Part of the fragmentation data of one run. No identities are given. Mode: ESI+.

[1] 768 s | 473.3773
57.071 94
74.097 1000
80.948 80
124.167 47
175.214 57
217.778 278
303.317 114
357.147 103
434.497 52

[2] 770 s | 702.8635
51.997 71
56.915 52
68.912 59
74.097 72
80.948 89
90.977 805
129.987 169
158.964 755
161.192 60
226.951 1000
233.764 76
265.964 69
366.441 67
371.163 263

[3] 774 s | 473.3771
57.071 64
74.097 1000
80.948 61
216.833 385
303.310 54
303.341 94
369.445 50
407.971 48
421.077 54

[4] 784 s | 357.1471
217.076 421
303.332 88
357.147 1000

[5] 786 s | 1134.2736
91.058 58
118.002 40
126.027 44
167.055 69
217.165 146
217.191 102
225.042 43
239.098 39
241.091 47
303.337 56
777.268 40
1134.272 1000

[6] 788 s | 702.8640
82.968 51
89.060 57
90.977 770
129.987 201
158.964 593
226.951 1000
371.162 184
389.365 56
439.150 72
652.798 58

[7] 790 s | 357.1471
63.095 60
102.060 51
138.116 52
139.937 51
193.024 59
303.335 163
357.147 1000

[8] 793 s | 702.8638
80.936 50
80.948 80
89.060 57
90.977 725
129.988 189
158.964 654
187.806 52
221.886 108
226.951 1000
302.300 57
362.927 69
371.163 259
391.409 52
606.139 53

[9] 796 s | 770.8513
80.949 64
90.977 650
129.988 170
145.163 56
158.964 563
222.766 60
224.942 67
226.952 1000
265.961 75
336.683 56
339.972 64
362.925 106
371.161 244
459.730 76

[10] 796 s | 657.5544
52.897 32
63.036 32
70.996 35
76.983 38
92.011 41
297.911 41
358.296 35
376.282 153
392.357 36
416.959 38
458.361 109
657.554 1000

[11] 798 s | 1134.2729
91.058 74
157.955 31
167.055 78
216.922 43
217.266 116
239.096 42
303.318 60
355.290 40
361.028 43
375.361 44
394.073 36
1134.273 1000

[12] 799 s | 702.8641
66.931 42
80.948 94
86.967 44
90.977 817
125.886 47
129.987 177
158.964 631
221.885 107
226.952 1000
265.961 57
333.300 48
371.166 268
389.888 60
652.504 51
671.955 55

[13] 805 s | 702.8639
74.097 47
80.948 53
90.977 786
129.988 148
158.964 602
218.008 244
226.952 1000
255.933 54
303.326 62
331.948 55
371.164 153

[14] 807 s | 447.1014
90.977 73
142.939 426
217.744 103
303.319 32
311.085 38
311.127 1000
352.153 63

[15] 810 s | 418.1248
62.982 161
129.988 144
142.939 491
311.126 1000
352.153 92

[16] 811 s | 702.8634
74.097 137
80.948 61
90.977 761
129.988 154
158.964 760
226.952 1000
255.933 59
371.161 96
395.999 55
469.468 48

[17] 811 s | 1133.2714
91.058 168
114.999 37
125.916 41
167.056 101
225.044 55
239.096 144
285.011 45
299.062 111
300.063 82
301.061 82
303.338 39
355.419 39
356.071 47
359.028 42
360.027 43
361.025 51
610.665 35
1133.271 1000

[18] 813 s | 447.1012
90.977 93
142.939 388
217.227 125
303.334 32
311.085 39
311.126 1000
352.154 57

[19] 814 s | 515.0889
90.977 126
142.939 229
311.127 1000
322.727 47
352.152 67
357.746 40
379.117 53
480.491 42

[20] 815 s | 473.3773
57.026 67
74.097 1000
288.727 93

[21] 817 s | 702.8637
80.948 65
89.060 42
90.977 713
99.037 39
129.988 130
158.964 704
226.952 1000
229.860 54
304.973 54
362.924 63
371.162 167

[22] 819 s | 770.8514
66.993 46
71.087 42
80.948 59
90.977 622
129.988 184
158.964 624
226.952 1000
265.964 84
362.924 98
371.162 148
379.436 60
500.354 48
653.129 51

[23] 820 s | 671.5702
62.999 10
219.904 8
303.321 19
371.162 22
390.298 159
472.376 153
591.410 17
671.570 1000

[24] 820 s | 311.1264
142.939 1000
184.889 30
217.128 142
303.316 39
311.127 402

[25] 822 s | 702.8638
59.995 33
80.949 51
82.091 35
89.060 43
90.977 665
101.976 33
129.988 129
150.973 37
153.171 40
158.964 671
226.952 1000
265.963 57
362.926 44
371.163 133
439.151 47
455.725 52

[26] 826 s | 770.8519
90.977 644
129.988 181
142.113 52
158.964 683
226.952 1000
256.929 54
265.964 83
371.163 157

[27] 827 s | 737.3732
57.071 42
74.097 176
217.888 135
217.914 49
303.323 67
503.757 36
617.423 238
737.372 1000

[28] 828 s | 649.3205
133.106 64
143.189 58
153.939 56
219.857 163
219.878 63
267.926 65
303.320 95
445.413 61
529.369 240
649.317 1000

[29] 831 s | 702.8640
74.097 39
90.977 838
129.988 114
158.964 645
226.926 58
226.952 1000
265.963 67
355.153 97
362.927 68
371.163 193
450.165 35

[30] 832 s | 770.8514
80.949 59
90.977 752
129.988 171
150.041 57
158.964 615
226.952 1000
265.963 90
346.378 54
355.151 78
362.927 87
371.164 261
502.684 62
551.182 60
556.075 73
650.314 71

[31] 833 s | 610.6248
74.097 188
281.295 220
282.279 1000
282.315 43
299.306 260
390.925 34
497.400 39
537.531 56

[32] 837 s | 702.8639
90.977 532
158.964 496
226.952 1000
362.926 54

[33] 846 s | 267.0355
52.059 50
61.006 48
73.047 1000
91.058 767
227.022 76
229.002 252
251.002 58
252.984 206
265.020 204
267.035 170

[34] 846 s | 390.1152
127.063 32
208.128 32
266.999 106
269.014 51
283.030 1000
285.046 522
301.040 99

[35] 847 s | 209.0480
57.071 158
111.067 465
117.960 138
125.082 1000
209.048 189

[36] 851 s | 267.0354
73.047 1000
91.058 880
114.074 50
210.991 35
211.027 58
225.042 75
227.023 99
229.002 367
247.013 61
248.989 52
251.004 71
252.984 269
265.020 212
267.035 219

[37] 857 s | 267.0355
73.047 1000
91.058 888
114.074 43
211.027 55
225.042 52
227.023 117
229.001 382
247.012 56
248.989 61
251.003 80
252.983 257
265.020 213
267.035 204

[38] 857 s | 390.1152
267.000 60
267.037 43
269.015 73
283.030 1000
285.011 32
285.046 605
301.041 104

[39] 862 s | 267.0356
73.047 1000
75.027 31
91.058 887
114.074 44
211.027 45
225.042 63
227.022 95
229.001 352
247.012 40
248.989 42
250.969 35
251.004 85
252.984 265
265.020 191
267.035 220

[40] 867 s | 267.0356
73.047 1000
91.058 934
114.074 47
211.027 46
225.043 62
227.023 133
229.002 392
247.012 38
248.989 39
251.003 75
252.983 284
265.020 229
267.035 266

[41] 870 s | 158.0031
63.003 31
72.081 45
78.998 166
97.008 300
100.076 34
106.992 431
113.060 43
116.071 34
125.003 1000
148.019 52

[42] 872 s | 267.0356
73.047 979
75.027 33
91.058 1000
114.074 41
211.028 83
225.043 63
227.022 112
229.002 396
247.012 84
248.989 48
251.004 102
252.983 249
265.020 226
267.035 225

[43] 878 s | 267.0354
73.047 1000
75.027 31
91.058 938
114.074 49
211.027 55
225.043 47
227.023 108
229.002 356
247.012 66
248.989 56
250.966 40
251.005 65
252.984 271
265.020 215
267.035 244

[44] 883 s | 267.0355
73.047 1000
91.058 837
114.074 50
211.027 54
225.042 57
227.022 100
229.002 372
247.013 68
248.990 36
251.005 73
252.984 260
265.020 228
267.035 215

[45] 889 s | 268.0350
71.006 135
73.047 1000
74.047 227
74.051 139
91.058 948
92.058 225
92.063 102
212.027 77
226.044 73
228.022 117
229.002 126
230.001 349
248.012 67
249.988 58
252.004 105
253.983 290
266.020 262
268.036 266

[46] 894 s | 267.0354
73.047 1000
91.058 944
114.073 45
210.991 31
211.028 69
225.043 70
227.023 112
229.002 394
247.013 51
248.989 58
251.004 94
252.984 263
265.020 213
267.035 223

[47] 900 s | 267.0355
73.047 1000
91.058 885
114.074 39
211.027 62
225.043 76
227.022 101
229.001 347
247.013 52
248.989 52
250.971 32
251.005 92
252.983 269
265.020 242
267.035 207

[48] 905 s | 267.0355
73.047 1000
91.058 861
114.074 45
211.027 65
225.042 62
227.023 129
229.002 388
240.947 31
247.013 61
248.989 59
251.005 86
252.983 278
265.020 238
267.035 214

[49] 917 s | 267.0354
73.047 1000
75.027 38
91.058 858
114.074 44
211.027 60
225.043 55
227.022 106
229.002 352
240.947 32
247.013 52
248.987 42
250.970 33
251.005 72
252.983 262
265.020 201
267.035 193

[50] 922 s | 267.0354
73.047 1000
75.027 31
91.058 916
114.074 59
211.027 54
225.043 62
227.022 119
229.002 392
247.012 66
248.988 44
250.970 35
251.003 75
252.983 273
265.020 192
267.035 225

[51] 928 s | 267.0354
73.047 1000
91.058 875
114.074 40
211.027 44
225.042 62
227.022 114
229.002 336
247.013 57
248.990 46
251.005 75
252.983 266
265.020 214
267.035 216

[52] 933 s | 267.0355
73.047 1000
91.058 868
114.074 42
211.027 61
225.043 58
227.022 124
229.002 352
240.947 38
247.012 49
248.988 47
250.970 30
251.005 78
252.983 257
265.020 235
267.035 217

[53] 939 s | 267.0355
73.047 1000
91.058 878
114.074 41
211.027 55
225.042 54
227.023 106
229.002 348
247.013 42
248.990 44
251.004 72
252.984 256
265.020 225
267.035 201

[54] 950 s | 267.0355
73.047 1000
91.058 845
114.073 41
211.028 59
225.043 66
227.023 108
229.002 341
247.012 48
248.989 45
251.005 74
252.983 244
265.020 217
267.035 182

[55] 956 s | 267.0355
73.047 1000
91.058 918
114.074 44
211.027 62
225.043 74
227.022 130
229.002 376
247.012 56
248.989 50
251.005 80
252.983 260
265.020 220
267.035 214

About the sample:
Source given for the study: environmental samples
Mass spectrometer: Q Exactive HF
Preparation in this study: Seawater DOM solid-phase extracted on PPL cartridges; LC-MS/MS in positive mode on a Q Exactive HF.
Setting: incubation experiment E2
Material: seawater dissolved organic matter
Method: LC-MS/MS positive mode, Q Exactive HF
Extract: PPL solid-phase extraction
Project: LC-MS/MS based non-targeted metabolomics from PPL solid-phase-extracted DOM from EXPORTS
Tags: DOM, LC-MS/MS
